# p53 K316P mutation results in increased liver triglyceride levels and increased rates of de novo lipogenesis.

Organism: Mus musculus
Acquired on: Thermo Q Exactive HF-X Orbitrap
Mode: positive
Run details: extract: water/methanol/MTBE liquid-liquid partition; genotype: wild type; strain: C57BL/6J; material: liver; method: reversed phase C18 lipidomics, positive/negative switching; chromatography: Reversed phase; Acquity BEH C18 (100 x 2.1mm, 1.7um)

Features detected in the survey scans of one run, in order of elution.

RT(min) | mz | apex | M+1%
11.98 | 837.6792 | 2.7e7 | 51
11.98 | 804.6477 | 1.5e7 | 64
11.98 | 694.5982 | 1.2e7 | 45
11.98 | 1607.3298 | 7.6e6 | 100
11.98 | 859.7273 | 3.8e6 | 86
11.98 | 851.6765 | 3.6e6 | -
11.98 | 477.3942 | 3.4e6 | -
11.98 | 911.7317 | 3.1e6 | -
11.98 | 812.5480 | 3.0e6 | -
11.98 | 800.6566 | 2.7e6 | -
11.98 | 792.5557 | 2.6e6 | 51
11.98 | 778.6078 | 2.6e6 | -
11.98 | 744.5544 | 2.3e6 | -
11.98 | 667.6039 | 1.8e6 | -
11.98 | 662.5736 | 1.7e6 | -
11.98 | 740.5226 | 1.3e6 | -
11.98 | 566.5708 | 1.0e6 | -
11.98 | 290.2692 | 1.0e6 | -
11.98 | 840.5751 | 9.7e5 | -
12.00 | 878.6991 | 1.9e7 | 54
12.00 | 699.5540 | 6.4e6 | 48
12.00 | 808.6216 | 6.1e6 | -
12.00 | 673.5759 | 5.4e6 | 53
12.00 | 695.5593 | 5.4e6 | -
12.00 | 690.6026 | 4.3e6 | 56
12.00 | 439.3787 | 4.1e6 | -
12.00 | 213.1641 | 4.1e6 | -
12.00 | 617.5136 | 2.1e6 | 53
12.00 | 937.7460 | 1.8e6 | -
12.00 | 389.3053 | 1.8e6 | -
12.00 | 537.5366 | 1.6e6 | -
12.00 | 652.5385 | 1.5e6 | -
12.00 | 657.5434 | 1.5e6 | -
12.00 | 324.3263 | 1.1e6 | -
12.02 | 855.6949 | 2.8e7 | -
12.02 | 849.6836 | 1.4e7 | -
12.02 | 666.6405 | 1.3e7 | 50
12.02 | 648.6296 | 1.1e7 | 48
12.02 | 688.6221 | 8.0e6 | 48
12.02 | 519.4782 | 5.8e6 | -
12.02 | 643.5285 | 5.2e6 | -
12.02 | 1443.4035 | 4.4e6 | -
12.02 | 752.5904 | 4.4e6 | -
12.02 | 1445.4030 | 4.2e6 | -
12.02 | 705.5018 | 3.9e6 | 63
12.02 | 756.6135 | 3.6e6 | -
12.02 | 796.6196 | 2.5e6 | -
12.02 | 836.5467 | 1.8e6 | -
12.02 | 805.5552 | 1.4e6 | -
12.04 | 852.6846 | 2.7e7 | 59
12.04 | 918.6950 | 2.5e7 | 61
12.04 | 310.3108 | 2.1e7 | 22
12.04 | 765.5229 | 1.5e7 | 57
12.04 | 615.5805 | 1.0e7 | -
12.04 | 694.7195 | 7.8e6 | 56
12.04 | 831.6988 | 7.2e6 | -
12.04 | 680.7041 | 6.2e6 | -
12.04 | 309.3267 | 5.6e6 | -
12.04 | 596.5981 | 5.6e6 | 33
12.04 | 1148.8299 | 4.7e6 | 57
12.04 | 645.4909 | 4.2e6 | -
12.04 | 578.5886 | 3.3e6 | -
12.04 | 771.6044 | 2.5e6 | -
12.04 | 1202.8622 | 2.0e6 | -
12.04 | 828.5537 | 1.9e6 | -
12.04 | 1186.8472 | 1.4e6 | -
12.04 | 508.5463 | 1.3e6 | -
12.07 | 744.5931 | 2.5e7 | 56
12.07 | 640.6251 | 1.1e7 | 35
12.07 | 857.6808 | 8.7e6 | 30
12.07 | 1634.3924 | 6.3e6 | -
12.07 | 709.5544 | 5.8e6 | 40
12.07 | 798.6344 | 3.2e6 | -
12.07 | 1199.8157 | 3.1e6 | -
12.07 | 535.3792 | 2.9e6 | -
12.07 | 603.4422 | 2.7e6 | -
12.07 | 577.4262 | 2.5e6 | -
12.07 | 1457.2766 | 2.5e6 | 91
12.07 | 669.6223 | 2.2e6 | -
12.07 | 678.6398 | 2.0e6 | -
12.07 | 467.3164 | 1.9e6 | -
12.07 | 523.3794 | 1.9e6 | -
12.07 | 772.6185 | 1.8e6 | -
12.07 | 878.6585 | 1.1e6 | -
12.09 | 764.5941 | 3.2e7 | 53
12.09 | 783.6748 | 2.5e7 | -
12.09 | 1614.3620 | 1.4e7 | 64
12.09 | 1588.3573 | 9.4e6 | 118
12.09 | 1224.0094 | 7.5e6 | 132
12.09 | 1628.3711 | 5.8e6 | 67
12.09 | 1577.3327 | 5.2e6 | -
12.09 | 834.6421 | 5.1e6 | -
12.09 | 1559.2453 | 4.3e6 | 88
12.09 | 1583.2481 | 3.3e6 | -
12.09 | 1585.2659 | 2.4e6 | -
12.09 | 900.6016 | 2.2e6 | -
12.09 | 901.6127 | 2.0e6 | -
12.11 | 854.6973 | 9.1e6 | -
12.11 | 640.5999 | 5.6e6 | -
12.11 | 807.6934 | 5.0e6 | 46
12.11 | 891.6556 | 3.1e6 | 61
12.11 | 906.2596 | 2.4e6 | -
12.11 | 908.2577 | 1.6e6 | -
12.11 | 1092.7670 | 1.5e6 | -
12.11 | 312.3628 | 9.2e5 | -
12.13 | 608.5984 | 9.7e6 | 44
12.13 | 250.2531 | 7.9e6 | -
12.13 | 572.5770 | 7.3e6 | 39
12.13 | 789.6179 | 3.2e6 | -
12.13 | 1136.8032 | 2.4e6 | -
12.13 | 833.5875 | 2.2e6 | -
12.13 | 881.6277 | 1.3e6 | -
12.16 | 808.6227 | 9.1e6 | -
12.16 | 634.6136 | 8.0e6 | 44
12.16 | 662.6068 | 6.0e6 | 58
12.16 | 262.2532 | 4.9e6 | -
12.16 | 624.6297 | 4.0e6 | 45
12.16 | 832.7011 | 3.9e6 | -
12.16 | 772.6587 | 3.4e6 | -
12.16 | 720.6155 | 2.6e6 | -
12.16 | 599.5953 | 2.4e6 | -
12.16 | 725.5701 | 2.4e6 | -
12.16 | 701.5849 | 2.3e6 | -
12.16 | 786.6848 | 2.2e6 | -
12.16 | 423.3623 | 2.1e6 | -
12.16 | 267.2109 | 1.8e6 | -
12.16 | 361.2740 | 1.2e6 | -
12.16 | 537.4884 | 1.1e6 | -
12.18 | 668.6558 | 2.1e7 | 46
12.18 | 579.5356 | 1.8e7 | 42
12.18 | 828.6834 | 1.4e7 | -
12.18 | 671.5598 | 1.3e7 | 53
12.18 | 830.7098 | 1.1e7 | -
12.18 | 650.6453 | 7.4e6 | 51
12.18 | 758.6069 | 7.1e6 | 55
12.18 | 695.5593 | 6.3e6 | 49
12.18 | 367.3212 | 5.8e6 | -
12.18 | 632.5689 | 3.9e6 | -
12.18 | 563.5405 | 3.3e6 | -
12.18 | 921.7136 | 3.2e6 | -
12.18 | 690.6030 | 2.9e6 | -
12.18 | 667.6068 | 2.8e6 | -
12.18 | 696.6308 | 2.0e6 | -
12.18 | 687.5316 | 1.7e6 | -
12.18 | 917.7250 | 1.6e6 | -
12.18 | 713.5707 | 1.5e6 | -
12.18 | 813.5501 | 1.3e6 | -
12.18 | 440.3821 | 1.0e6 | -
12.18 | 633.5076 | 1.0e6 | -
12.18 | 718.6332 | 9.8e5 | -
12.18 | 667.5284 | 9.3e5 | -
12.18 | 1036.7751 | 7.5e5 | -
12.20 | 605.5512 | 3.1e7 | 45
12.20 | 619.5282 | 2.0e7 | 44
12.20 | 341.3054 | 1.8e7 | 23
12.20 | 339.2898 | 1.4e7 | 25
12.20 | 640.5887 | 1.0e7 | 40
12.20 | 313.2739 | 7.3e6 | 21
12.20 | 661.5143 | 4.6e6 | -
12.20 | 635.5018 | 2.5e6 | -
12.20 | 965.7196 | 1.5e6 | -
12.20 | 740.5236 | 1.4e6 | -
12.20 | 740.6763 | 1.3e6 | -
12.20 | 660.5932 | 1.1e6 | -
12.20 | 882.6328 | 8.9e5 | -
12.20 | 860.6723 | 7.8e5 | -
12.20 | 719.5159 | 7.6e5 | -
12.22 | 836.6386 | 1.3e7 | -
12.22 | 916.6743 | 8.8e6 | 55
12.22 | 600.6089 | 7.7e6 | -
12.22 | 697.5754 | 6.4e6 | 44
12.22 | 866.6615 | 6.2e6 | 54
12.22 | 879.7438 | 5.0e6 | 51
12.22 | 732.6179 | 3.9e6 | -
12.22 | 876.7992 | 3.8e6 | -
12.22 | 875.7901 | 3.5e6 | -
12.22 | 900.8013 | 3.5e6 | 52
12.22 | 636.6294 | 3.4e6 | 52
12.22 | 692.6189 | 3.4e6 | 46
12.22 | 898.7862 | 3.3e6 | 57
12.22 | 873.7755 | 2.9e6 | -
12.22 | 495.4410 | 2.5e6 | 32
12.22 | 902.8170 | 2.4e6 | 48
12.22 | 737.5694 | 2.3e6 | 59
12.22 | 896.7723 | 2.0e6 | 63
12.22 | 683.5605 | 1.8e6 | 57
12.22 | 960.7665 | 1.8e6 | 80
12.22 | 467.4101 | 1.7e6 | -
12.22 | 901.7275 | 1.7e6 | 79
12.22 | 903.7442 | 1.6e6 | -
12.22 | 343.2957 | 1.4e6 | -
12.22 | 588.6081 | 1.4e6 | -
12.22 | 905.7571 | 1.3e6 | -
12.22 | 388.3940 | 1.3e6 | -
12.22 | 851.7120 | 1.2e6 | -
12.22 | 931.6784 | 1.1e6 | -
12.22 | 850.7861 | 1.1e6 | -
12.22 | 649.5192 | 1.1e6 | -
12.22 | 613.4833 | 1.0e6 | -
12.22 | 935.7137 | 9.3e5 | -
12.22 | 907.7747 | 9.0e5 | -
12.22 | 757.5578 | 6.4e5 | -
12.25 | 629.5486 | 1.6e7 | 43
12.25 | 760.6224 | 1.4e7 | 49
12.25 | 619.6016 | 6.2e6 | 56
12.25 | 770.6289 | 4.8e6 | -
12.25 | 910.7504 | 3.2e6 | 64
12.25 | 651.5351 | 3.0e6 | -
12.25 | 919.7374 | 3.0e6 | -
12.25 | 775.5843 | 2.8e6 | 69
12.25 | 915.7052 | 2.5e6 | -
12.25 | 684.6500 | 2.4e6 | 43
12.25 | 615.4986 | 2.2e6 | 37
12.25 | 658.5847 | 2.1e6 | -
12.25 | 914.7803 | 1.6e6 | -
12.25 | 785.6555 | 1.5e6 | -
12.25 | 937.7676 | 1.2e6 | -
12.25 | 763.5878 | 1.2e6 | -
12.25 | 677.5115 | 1.1e6 | -
12.25 | 371.3273 | 8.4e5 | -
12.25 | 745.6313 | 7.7e5 | -
12.27 | 589.5562 | 1.1e7 | -
12.27 | 337.2738 | 9.0e6 | 24
12.27 | 893.7227 | 4.1e6 | -
12.27 | 661.5407 | 3.8e6 | 35
12.27 | 734.6061 | 3.7e6 | -
12.27 | 956.7413 | 3.3e6 | -
12.27 | 941.7217 | 1.9e6 | -
12.27 | 365.2779 | 1.5e6 | -
12.27 | 888.7690 | 1.4e6 | -
12.27 | 967.7399 | 9.9e5 | -
12.27 | 784.6216 | 9.4e5 | -
12.29 | 804.7040 | 3.1e7 | 27
12.29 | 847.7265 | 1.2e7 | 49
12.29 | 666.6037 | 6.0e6 | -
12.29 | 826.6890 | 5.6e6 | -
12.29 | 369.3368 | 4.8e6 | -
12.29 | 1465.9741 | 4.4e6 | 87
12.29 | 869.7101 | 2.2e6 | -
12.31 | 1318.2327 | 2.3e7 | 89
12.31 | 686.5862 | 1.0e7 | -
12.31 | 892.6785 | 7.2e6 | -
12.31 | 735.7361 | 3.7e6 | -
12.31 | 749.7524 | 2.7e6 | -
12.33 | 1485.3047 | 2.1e7 | 93
12.33 | 1685.3945 | 1.4e7 | -
12.33 | 1246.0331 | 1.4e7 | 27
12.33 | 1687.3989 | 1.3e7 | -
12.33 | 799.6998 | 8.0e6 | -
12.33 | 1616.3824 | 6.6e6 | 98
12.33 | 1573.2590 | 6.6e6 | 100
12.33 | 1296.2496 | 5.4e6 | -
12.33 | 654.6140 | 4.7e6 | 59
12.33 | 218.6717 | 4.5e6 | -
12.33 | 842.6560 | 3.2e6 | -
12.33 | 750.7527 | 2.3e6 | -
12.36 | 1652.8775 | 1.9e7 | 73
12.36 | 1641.8870 | 1.7e7 | 85
12.36 | 1642.3884 | 1.6e7 | 52
12.36 | 1657.3503 | 9.1e6 | 106
12.36 | 760.6431 | 7.6e6 | 58
12.36 | 1246.5382 | 6.9e6 | -
12.36 | 1659.3566 | 5.9e6 | -
12.36 | 204.0491 | 5.8e6 | -
12.36 | 1250.0081 | 4.6e6 | 82
12.36 | 226.1201 | 4.2e6 | -
12.36 | 601.6103 | 4.0e6 | -
12.36 | 1601.2958 | 4.0e6 | -
12.36 | 794.5806 | 3.9e6 | -
12.36 | 1669.3543 | 3.4e6 | -
12.36 | 914.6193 | 3.4e6 | 59
12.36 | 1597.2575 | 3.2e6 | -
12.36 | 1625.3014 | 3.1e6 | -
12.36 | 655.6434 | 2.3e6 | -
12.36 | 437.3621 | 1.5e6 | -
12.38 | 1245.0340 | 1.0e7 | -
12.38 | 545.5077 | 4.0e6 | -
12.38 | 692.6569 | 3.0e6 | -
12.40 | 613.5711 | 3.2e7 | 48
12.40 | 282.2793 | 2.4e7 | 23
12.40 | 1460.2938 | 1.2e7 | 49
12.40 | 1270.2353 | 1.2e7 | 76
12.40 | 340.3577 | 8.5e6 | -
12.40 | 252.2687 | 6.3e6 | -
12.40 | 802.6296 | 5.6e6 | -
12.40 | 821.7102 | 5.4e6 | 55
12.40 | 661.6124 | 4.6e6 | 55
12.40 | 1184.8415 | 4.5e6 | 87
12.40 | 734.6287 | 3.8e6 | -
12.40 | 711.6288 | 2.8e6 | -
12.40 | 332.3314 | 1.1e6 | -
12.42 | 819.6256 | 2.7e7 | 58
12.42 | 1244.2214 | 2.6e7 | 90
12.42 | 660.5702 | 2.5e7 | 48
12.42 | 574.5928 | 2.3e7 | 43
12.42 | 262.2532 | 1.6e7 | 19
12.42 | 709.7195 | 1.2e7 | 53
12.42 | 577.5198 | 1.1e7 | 41
12.42 | 835.6015 | 1.1e7 | 56
12.42 | 383.3160 | 9.8e6 | 30
12.42 | 723.7351 | 9.0e6 | 46
12.42 | 708.6134 | 8.5e6 | 72
12.42 | 769.5568 | 3.9e6 | -
12.42 | 306.2792 | 3.5e6 | -
12.42 | 628.6218 | 3.3e6 | -
12.42 | 654.6415 | 3.0e6 | -
12.42 | 768.6726 | 2.0e6 | -
12.42 | 764.5725 | 1.8e6 | -
12.42 | 280.2639 | 1.5e6 | -
12.45 | 656.5830 | 1.8e7 | 43
12.45 | 682.5990 | 1.5e7 | 70
12.45 | 551.5042 | 9.8e6 | 33
12.45 | 853.7305 | 5.0e6 | 66
12.45 | 409.3316 | 4.9e6 | -
12.45 | 897.7151 | 4.6e6 | -
12.45 | 684.6489 | 3.9e6 | -
12.45 | 746.6321 | 3.7e6 | -
12.45 | 894.7247 | 2.9e6 | -
12.45 | 1279.3352 | 1.1e6 | -
12.45 | 729.5437 | 1.1e6 | -
12.47 | 614.6241 | 2.6e7 | 46
12.47 | 850.6549 | 2.4e7 | 55
12.47 | 784.6459 | 1.7e7 | 53
12.47 | 1647.3769 | 1.2e7 | -
12.47 | 1456.2889 | 7.9e6 | 98
12.47 | 789.6003 | 7.4e6 | 63
12.47 | 1649.3769 | 7.3e6 | 69
12.47 | 687.5549 | 5.9e6 | 42
12.47 | 980.2792 | 4.8e6 | 99
12.47 | 602.6246 | 4.4e6 | -
12.47 | 858.6928 | 4.0e6 | 55
12.47 | 773.6559 | 3.8e6 | -
12.47 | 791.6162 | 3.5e6 | -
12.47 | 909.7129 | 3.0e6 | -
12.47 | 705.5807 | 2.8e6 | -
12.47 | 832.5851 | 2.7e6 | -
12.47 | 368.3893 | 2.3e6 | -
12.47 | 809.6545 | 2.1e6 | -
12.47 | 565.5681 | 1.9e6 | -
12.47 | 756.5547 | 1.8e6 | -
12.47 | 804.5550 | 1.7e6 | -
12.47 | 767.6205 | 1.7e6 | -
12.47 | 899.7922 | 1.5e6 | -
12.47 | 886.6949 | 1.5e6 | -
12.47 | 511.3792 | 1.3e6 | -
12.47 | 960.7662 | 1.3e6 | -
12.47 | 828.5537 | 9.0e5 | -
12.49 | 832.6796 | 5.8e6 | 73
12.49 | 938.7254 | 5.6e6 | 60
12.49 | 856.7136 | 5.6e6 | 47
12.49 | 661.5390 | 5.6e6 | 40
12.49 | 828.6469 | 5.3e6 | -
12.49 | 810.6612 | 3.9e6 | 66
12.49 | 713.5705 | 3.2e6 | 51
12.49 | 687.6280 | 3.1e6 | 56
12.49 | 1202.8634 | 2.4e6 | -
12.49 | 629.5486 | 2.0e6 | -
12.49 | 580.5379 | 1.2e6 | -
12.51 | 650.6452 | 2.7e7 | 50
12.51 | 1176.8588 | 2.4e7 | 79
12.51 | 608.6712 | 1.8e7 | 54
12.51 | 1591.4416 | 5.1e6 | 121
12.51 | 988.7370 | 3.5e6 | -
12.51 | 1590.4429 | 3.1e6 | -
12.51 | 841.6316 | 1.6e6 | -
12.51 | 739.5876 | 1.5e6 | -
12.51 | 944.6831 | 1.3e6 | -
12.51 | 645.5448 | 1.2e6 | -
12.51 | 358.3683 | 8.7e5 | -
12.51 | 550.4925 | 7.7e5 | -
12.54 | 672.6263 | 2.7e7 | 40
12.54 | 820.7290 | 2.9e6 | -
12.54 | 754.6514 | 2.6e6 | -
12.54 | 365.2780 | 2.4e6 | -
12.54 | 705.5009 | 2.2e6 | 45
12.54 | 355.2847 | 2.1e6 | -
12.54 | 563.4229 | 1.9e6 | -
12.54 | 643.5281 | 1.4e6 | -
12.54 | 745.6325 | 1.4e6 | -
12.54 | 589.4828 | 1.3e6 | -
12.54 | 296.2953 | 1.3e6 | -
12.54 | 741.6794 | 9.5e5 | -
12.54 | 792.6712 | 9.4e5 | -
12.54 | 593.5981 | 8.5e5 | -
12.54 | 904.8327 | 7.3e5 | -
12.56 | 201.1640 | 3.4e7 | 17
12.56 | 1071.9096 | 2.5e7 | 85
12.56 | 227.1796 | 1.9e7 | 17
12.56 | 525.4672 | 1.4e7 | 39
12.56 | 214.1719 | 1.1e7 | 16
12.56 | 912.7660 | 8.5e6 | 74
12.56 | 239.1797 | 8.1e6 | -
12.56 | 200.1517 | 7.7e6 | -
12.56 | 663.4541 | 7.7e6 | 54
12.56 | 254.2030 | 7.5e6 | 19
12.56 | 211.1484 | 6.0e6 | -
12.56 | 861.7426 | 4.5e6 | 60
12.56 | 226.1719 | 4.3e6 | -
12.56 | 880.7117 | 3.6e6 | 59
12.56 | 225.1642 | 2.7e6 | -
